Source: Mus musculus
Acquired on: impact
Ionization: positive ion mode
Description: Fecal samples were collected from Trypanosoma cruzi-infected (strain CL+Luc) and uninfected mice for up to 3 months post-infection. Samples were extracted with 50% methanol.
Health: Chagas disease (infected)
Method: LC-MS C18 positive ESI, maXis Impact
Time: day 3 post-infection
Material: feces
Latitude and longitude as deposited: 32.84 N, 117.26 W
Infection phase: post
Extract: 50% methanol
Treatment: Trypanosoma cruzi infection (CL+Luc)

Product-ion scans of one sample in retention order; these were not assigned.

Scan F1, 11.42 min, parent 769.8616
769.8613(999)
117.0958(44)
446.2877(42)
475.3105(42)
533.3485(40)
417.2670(39)
447.2950(38)
679.4631(38)
175.1371(37)
380.2494(37)
99.0860(37)
621.4178(36)
409.2681(35)
504.3298(35)

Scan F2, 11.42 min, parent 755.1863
755.1854(999)
706.4850(74)
706.1528(61)
706.8221(53)
467.3101(52)
482.3175(50)
447.2932(49)
511.3375(48)
438.2892(47)
679.4604(43)
453.3005(43)
540.3572(43)
419.2644(42)
175.1371(41)

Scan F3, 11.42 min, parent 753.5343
706.4863(999)
750.5076(946)
706.1530(650)
482.3181(599)
438.2916(550)
117.0959(534)
706.8201(534)
750.8502(519)
175.1366(511)
424.2765(508)
750.1835(504)
496.3344(496)
409.2698(488)
679.4603(471)

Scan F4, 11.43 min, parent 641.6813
641.6820(999)
117.0951(56)
525.3481(55)
409.2686(45)
518.3472(43)
489.3286(37)
438.2836(37)
410.2615(36)
431.2802(35)
453.2936(35)
467.3148(35)
505.3344(35)
511.3366(33)
133.0902(33)

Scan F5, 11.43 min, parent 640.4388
438.2892(999)
431.2843(771)
518.3406(715)
460.3030(696)
637.9343(603)
175.1378(597)
453.2975(587)
583.3910(575)
117.0947(553)
547.3667(543)
424.2713(531)
541.3458(531)
621.4020(509)
409.2747(506)

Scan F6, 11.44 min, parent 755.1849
755.1859(999)
706.4876(64)
424.2747(53)
447.2953(49)
706.1492(48)
737.5013(47)
467.3109(46)
511.3358(45)
438.2890(43)
117.0955(43)
709.4711(39)
395.2549(39)
540.3599(39)
679.4619(36)

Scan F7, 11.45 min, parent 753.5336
706.1511(999)
706.4863(922)
117.0961(847)
453.2955(842)
750.5137(757)
706.8228(739)
482.3158(727)
511.3390(684)
175.1371(676)
447.2950(673)
737.5011(658)
424.2753(574)
477.3030(574)
409.2701(552)

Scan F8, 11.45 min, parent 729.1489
706.4866(999)
706.1511(891)
706.8207(679)
725.8330(438)
707.1559(386)
725.4969(347)
726.1641(341)
726.5026(184)
707.4912(147)
726.8316(79)
727.4739(67)
707.8201(39)
711.2222(38)
727.1622(30)

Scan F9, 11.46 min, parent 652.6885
652.6869(999)
496.3295(99)
525.3496(86)
438.2875(74)
380.2465(66)
99.0855(60)
505.3342(60)
496.8285(56)
117.0934(56)
460.3058(51)
583.3989(51)
467.3167(50)
563.3729(49)
526.3527(47)

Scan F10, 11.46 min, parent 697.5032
117.0960(999)
447.2928(936)
438.2901(839)
467.3114(807)
389.2535(807)
563.3721(787)
505.3335(780)
695.4766(717)
496.3296(704)
409.2709(683)
621.4188(634)
438.7908(625)
695.7276(612)
679.4611(593)

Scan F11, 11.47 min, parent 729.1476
706.4863(999)
706.1509(794)
706.8192(607)
725.8326(573)
725.4960(454)
726.1650(434)
707.1540(297)
726.5019(197)
707.4877(130)
726.8383(106)
727.4753(64)
707.8232(52)
727.1678(47)
711.2244(35)

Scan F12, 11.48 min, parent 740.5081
740.5079(999)
720.8270(123)
721.1605(118)
438.2885(67)
721.4977(65)
496.3305(63)
737.5018(63)
175.1371(61)
117.0959(56)
402.2618(56)
431.2778(55)
389.2542(49)
723.4862(48)
447.2964(48)
